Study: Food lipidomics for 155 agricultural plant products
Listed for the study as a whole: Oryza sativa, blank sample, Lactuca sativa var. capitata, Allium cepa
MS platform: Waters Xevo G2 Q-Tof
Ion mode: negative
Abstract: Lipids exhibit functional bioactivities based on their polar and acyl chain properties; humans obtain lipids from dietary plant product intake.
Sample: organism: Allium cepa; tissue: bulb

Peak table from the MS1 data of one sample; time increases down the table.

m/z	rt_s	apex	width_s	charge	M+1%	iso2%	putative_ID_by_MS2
197.809	5	6.9e2	3	-	-	-
125.870	5	6.8e2	2	-	-	-
219.846	9	1.2e3	2	-	-	-
136.051	9	6.8e2	1	-	-	-
176.845	10	1.0e3	2	-	-	-
221.844	10	8.7e2	3	-	-	-
221.840	11	8.6e2	3	-	-	-
176.842	13	1.5e3	10	-	-	-
377.085	13	1.0e4	2	-	-	-
379.083	13	3.6e3	2	-	-	-
180.923	13	6.5e2	7	-	-	-
683.224	14	2.6e3	4	-	-	-
280.848	14	2.4e3	6	-	-	-
626.150	14	1.1e3	6	1	32	-
341.109	15	4.2e4	6	1	15	3
179.056	15	2.0e4	6	-	-	-
113.024	15	1.3e4	6	-	-	-
101.024	15	1.0e4	6	-	-	-
136.973	15	8.4e3	6	-	-	-
143.035	15	7.1e3	7	-	-	-
161.045	15	5.6e3	6	-	-	-
387.114	15	5.1e3	8	-	-	-
131.035	15	2.7e3	6	-	-	-
215.031	15	2.5e3	8	-	-	-
119.036	15	1.9e3	6	-	-	-
149.046	15	1.1e3	5	-	-	-
463.088	17	5.7e4	6	1	26	5
367.106	17	3.7e4	5	-	-	-
477.104	17	2.4e4	5	1	25	-	C22H21O12-
301.035	17	1.2e4	6	-	-	-
366.110	17	8.2e3	6	-	-	-
145.062	17	5.1e3	6	-	-	-
215.033	17	3.0e3	7	-	-	-
487.177	17	2.6e3	7	-	-	-
173.010	17	2.2e3	5	-	-	-
128.034	17	1.7e3	6	-	-	-
100.932	17	1.2e3	7	-	-	-
526.081	19	1.3e3	4	-	-	-
332.981	19	1.3e3	6	-	-	-
117.020	19	7.0e2	3	-	-	-
175.027	22	8.3e2	8	-	-	-
247.025	22	9.7e2	2	-	-	-
267.943	22	7.9e2	4	-	-	-
210.949	23	1.3e3	5	-	-	-
329.035	23	7.2e2	2	-	-	-
190.929	24	1.9e3	2	-	-	-
336.863	24	1.0e3	2	-	-	-
180.899	24	8.2e2	2	-	-	-
146.939	25	1.7e3	2	-	-	-
178.979	25	8.5e2	9	-	-	-
206.972	25	1.7e3	4	-	-	-
102.948	25	1.1e3	2	-	-	-
127.022	25	2.1e3	6	-	-	-
178.975	26	1.0e3	4	-	-	-
161.009	26	4.1e3	6	-	-	-
252.994	27	7.2e2	2	-	-	-
463.082	27	6.5e2	3	-	-	-
255.823	29	7.9e2	3	-	-	-
162.840	29	6.9e2	1	-	-	-
221.843	30	9.3e2	6	-	-	-
176.843	34	1.3e3	6	-	-	-
255.824	36	6.9e2	3	-	-	-
210.946	38	8.2e2	2	-	-	-
197.809	38	6.4e2	2	-	-	-
252.995	40	6.4e2	2	-	-	-
176.844	40	1.2e3	3	-	-	-
180.840	40	7.1e2	9	-	-	-
109.041	40	8.1e2	2	-	-	-
293.172	41	7.0e2	6	-	-	-
219.846	43	1.4e3	13	-	-	-
180.842	44	6.7e2	4	-	-	-
221.840	44	8.1e2	3	-	-	-
210.951	47	7.4e2	4	-	-	-
221.842	50	1.2e3	7	-	-	-
132.868	50	7.9e2	2	-	-	-
109.041	52	8.4e2	2	-	-	-
261.892	55	7.3e2	3	-	-	-
180.839	56	1.0e3	5	-	-	-
303.934	58	7.3e2	2	-	-	-
210.948	60	6.6e2	14	-	-	-
176.845	64	1.0e3	4	-	-	-
221.843	65	1.2e3	16	-	-	-
180.841	66	8.0e2	8	-	-	-
197.808	66	7.6e2	4	-	-	-
219.846	66	1.7e3	26	-	-	-
100.933	67	7.4e2	6	-	-	-
180.839	71	8.9e2	2	-	-	-
180.839	76	1.0e3	7	-	-	-
219.845	85	1.6e3	16	-	-	-
109.040	85	8.5e2	4	-	-	-
180.840	86	8.3e2	4	-	-	-
100.934	86	1.1e3	1	-	-	-
178.842	93	3.0e3	125	-	-	-
219.845	93	1.6e3	6	-	-	-
255.821	94	6.6e2	2	-	-	-
666.056	98	9.9e2	6	-	-	-
176.843	98	1.7e3	4	-	-	-
388.310	99	9.6e2	1	-	-	-
100.933	99	1.4e3	2	-	-	-
386.293	99	1.1e3	2	-	-	-
180.840	99	1.1e3	11	-	-	-
388.302	100	8.8e2	2	-	-	-
176.844	102	1.4e3	6	-	-	-
197.806	104	7.4e2	2	-	-	-
221.842	104	8.1e2	9	-	-	-
339.202	106	6.7e2	1	-	-	-
485.282	107	1.3e4	4	1	34	-
261.893	112	8.4e2	2	-	-	-
221.844	112	7.9e2	2	-	-	-
669.452	114	7.8e2	3	-	-	-
176.844	115	1.2e3	2	-	-	-
109.042	117	1.4e3	2	1	15	-
219.846	120	1.5e3	33	-	-	-
221.841	120	1.0e3	11	-	-	-
158.975	125	6.9e2	5	-	-	-
100.934	127	1.4e3	6	1	9	-
662.328	128	7.9e2	6	-	-	-
610.370	130	1.4e4	5	1	29	-
550.350	130	1.6e3	5	1	39	-
600.342	130	8.6e2	7	-	-	-
180.840	134	1.1e3	11	-	-	-
109.042	135	7.6e2	3	-	-	-
261.891	138	7.1e2	4	-	-	-
257.817	140	6.4e2	5	-	-	-
180.842	140	1.1e3	1	-	-	-
176.843	142	1.4e3	18	-	-	-
669.441	142	7.2e2	6	-	-	-
219.845	143	1.6e3	28	-	-	-
221.843	144	9.9e2	9	-	-	-
197.807	145	6.4e2	8	-	-	-
669.438	146	7.3e2	2	-	-	-
180.839	149	1.0e3	11	-	-	-
412.288	153	1.1e3	3	-	-	-
158.975	153	9.6e2	4	-	-	-
257.821	159	8.0e2	4	-	-	-
158.974	160	1.1e3	3	-	-	-
195.810	160	8.3e2	3	-	-	-
197.807	160	7.4e2	6	-	-	-
219.843	161	1.3e3	2	-	-	-
669.447	162	1.0e3	2	-	-	-
180.839	163	1.2e3	14	-	-	-
257.821	165	7.5e2	3	-	-	-
109.041	166	8.7e2	6	-	-	-
100.932	168	1.4e3	24	-	-	-
261.894	169	1.1e3	2	-	-	-
197.806	169	8.0e2	2	-	-	-
100.929	169	7.5e2	1	-	-	-
197.808	171	7.2e2	4	-	-	-
219.845	172	1.4e3	22	-	-	-
255.234	173	1.2e3	3	-	-	-
109.040	173	1.1e3	3	-	-	-
176.846	174	9.7e2	2	-	-	-
158.975	174	1.1e3	8	-	-	-
197.808	175	7.1e2	4	-	-	-
219.843	175	1.2e3	4	-	-	-
221.838	178	8.3e2	2	-	-	-
322.711	179	7.9e2	4	-	-	-
671.460	181	7.5e2	3	-	-	-
322.704	183	6.6e2	1	-	-	-
669.451	184	1.4e3	1	-	-	-
197.809	184	7.7e2	6	-	-	-
180.839	185	1.1e3	12	-	-	-
199.802	185	9.0e2	1	-	-	-
195.811	185	7.9e2	3	-	-	-
180.836	186	1.0e3	2	-	-	-
583.376	187	1.3e3	3	-	-	-
584.372	187	7.4e2	2	-	-	-
100.933	188	1.9e3	7	-	-	-
593.406	188	3.8e3	4	1	37	12
144.924	188	1.0e3	2	-	-	-
221.841	188	8.1e2	3	-	-	-
619.423	190	4.4e3	3	1	35	-
609.391	190	1.4e3	3	-	-	-
158.973	191	7.5e2	2	-	-	-
611.391	191	8.0e2	2	-	-	-
221.841	192	8.2e2	6	-	-	-
219.844	192	1.4e3	7	-	-	-
669.454	194	8.1e2	3	1	57	-
597.394	195	1.3e3	3	1	33	34
607.422	195	4.6e3	3	-	-	-
197.807	196	9.5e2	4	-	-	-
195.809	198	8.9e2	2	-	-	-
221.842	199	8.4e2	4	-	-	-
283.265	199	1.4e3	3	-	-	-
219.844	200	1.1e3	4	-	-	-
669.451	201	1.1e3	11	1	60	-
195.812	201	7.5e2	5	-	-	-
109.041	202	8.5e2	5	-	-	-
621.438	203	3.1e4	5	1	41	10
638.427	203	6.4e2	5	1	43	-
611.409	204	7.0e3	4	1	45	42
635.460	204	8.4e2	3	-	-	-
1100.658	207	1.3e3	3	1	50	21
738.508	208	2.2e3	7	-	-	-
1054.660	208	1.2e3	2	-	-	-
177.903	209	6.6e2	2	-	-	-
739.505	209	1.2e3	3	-	-	-
671.457	209	6.6e2	2	-	-	-
754.499	210	8.5e2	3	-	-	-
221.842	210	7.8e2	6	-	-	-
